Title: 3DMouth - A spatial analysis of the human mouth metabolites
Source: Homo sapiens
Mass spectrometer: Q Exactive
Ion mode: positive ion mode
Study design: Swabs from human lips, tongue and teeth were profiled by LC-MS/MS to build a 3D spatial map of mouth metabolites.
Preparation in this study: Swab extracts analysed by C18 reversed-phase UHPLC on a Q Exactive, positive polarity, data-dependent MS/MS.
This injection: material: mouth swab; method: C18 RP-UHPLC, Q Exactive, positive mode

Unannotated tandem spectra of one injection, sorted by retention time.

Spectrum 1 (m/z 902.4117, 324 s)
+++, > 33 %: 155.0701, 173.0808, 217.1069, 219.0762 | ++, 8–33 %: 111.0443, 261.1330, 281.1129, 325.1389, 389.1801, 433.2062, 605.2791, 885.3845 | +, ≤ 8 %: 83.0497, 129.0548, 156.0736, 199.0968, 218.1099, 220.0795, 237.0868, 263.1028, 347.1595, 390.1828, 391.1463, 434.2095, 435.1740, 606.2850, 649.3043, 886.3876

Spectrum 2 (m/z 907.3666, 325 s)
+++, > 33 %: 907.3665 | +, ≤ 8 %: 111.0450, 155.0703, 173.0834, 217.1095, 405.1665, 473.2061, 476.2043, 689.3130, 715.3278, 863.3742, 864.3757

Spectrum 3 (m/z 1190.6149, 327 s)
+++, > 33 %: 155.0701, 173.0807 | ++, 8–33 %: 89.0601, 111.0442, 156.0734, 217.1067, 261.1329 | +, ≤ 8 %: 83.0496, 101.0600, 109.0650, 113.0598, 127.0754, 129.0546, 133.0858, 137.0596, 174.0840, 181.0856, 199.0962, 218.1101, 305.1589, 345.1543, 389.1800, 433.2062, 477.2322, 649.3055

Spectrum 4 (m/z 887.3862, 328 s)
+++, > 33 %: 887.3870 | +, ≤ 8 %: 155.0699

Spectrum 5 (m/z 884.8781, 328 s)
+++, > 33 %: 155.0701, 452.1796, 452.6812 | ++, 8–33 %: 111.0442, 156.0734, 157.0750, 173.0807, 217.1067, 218.1101, 251.0796, 453.1824, 867.4106, 868.4134 | +, ≤ 8 %: 83.0496, 112.0475, 127.0753, 174.0840, 219.1122, 273.0640, 361.1164, 430.1665, 430.6684, 433.2062, 434.2092, 435.2119, 453.6834, 454.1778, 823.3846

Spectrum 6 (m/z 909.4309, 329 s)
+++, > 33 %: 155.0701 | ++, 8–33 %: 111.0442, 156.0734, 173.0807, 217.1068 | +, ≤ 8 %: 83.0496, 101.0600, 127.0753, 129.0546, 137.0596, 174.0839, 199.0963, 218.1099, 261.1329, 345.1538, 389.1799, 433.2063, 477.2332, 865.4045, 909.4316

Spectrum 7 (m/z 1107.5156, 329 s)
+++, > 33 %: 1107.5177 | +, ≤ 8 %: 155.0703, 173.0827, 217.1100, 277.0156, 459.2262

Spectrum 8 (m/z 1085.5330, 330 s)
+++, > 33 %: 155.0701 | ++, 8–33 %: 89.0601, 111.0442, 156.0734, 173.0807, 217.1068, 261.1328 | +, ≤ 8 %: 83.0496, 101.0599, 113.0598, 127.0754, 129.0546, 133.0859, 137.0595, 174.0839, 181.0856, 199.0963, 218.1101, 345.1541, 389.1799, 433.2063, 477.2324, 649.3062

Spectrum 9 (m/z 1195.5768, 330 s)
+++, > 33 %: 1195.5703 | +, ≤ 8 %: 76.0313, 111.0448, 149.0724, 155.0724, 156.0755, 173.0827, 179.9342, 193.0988, 217.1094, 259.1112, 302.0138, 433.2122, 484.1785, 544.2438

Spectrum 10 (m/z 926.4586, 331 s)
+++, > 33 %: 155.0701 | ++, 8–33 %: 111.0442, 156.0733, 173.0806, 217.1067, 909.4312 | +, ≤ 8 %: 83.0496, 101.0600, 127.0754, 129.0546, 174.0840, 199.0963, 218.1101, 261.1328, 389.1799, 433.2062, 865.4050, 866.4088, 910.4343

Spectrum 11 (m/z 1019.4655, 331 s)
+++, > 33 %: 1019.4658 | +, ≤ 8 %: 111.0456, 155.0703, 173.0832, 217.1107, 251.0840

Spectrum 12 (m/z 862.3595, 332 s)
+++, > 33 %: 155.0701, 452.1799, 452.6815 | ++, 8–33 %: 251.0798, 273.0642, 361.1164, 430.1667, 430.6685, 453.1825 | +, ≤ 8 %: 83.0497, 111.0443, 127.0754, 156.0736, 163.0275, 173.0807, 236.0802, 291.0750, 322.1164, 366.1422, 431.1691, 453.6828, 489.1636
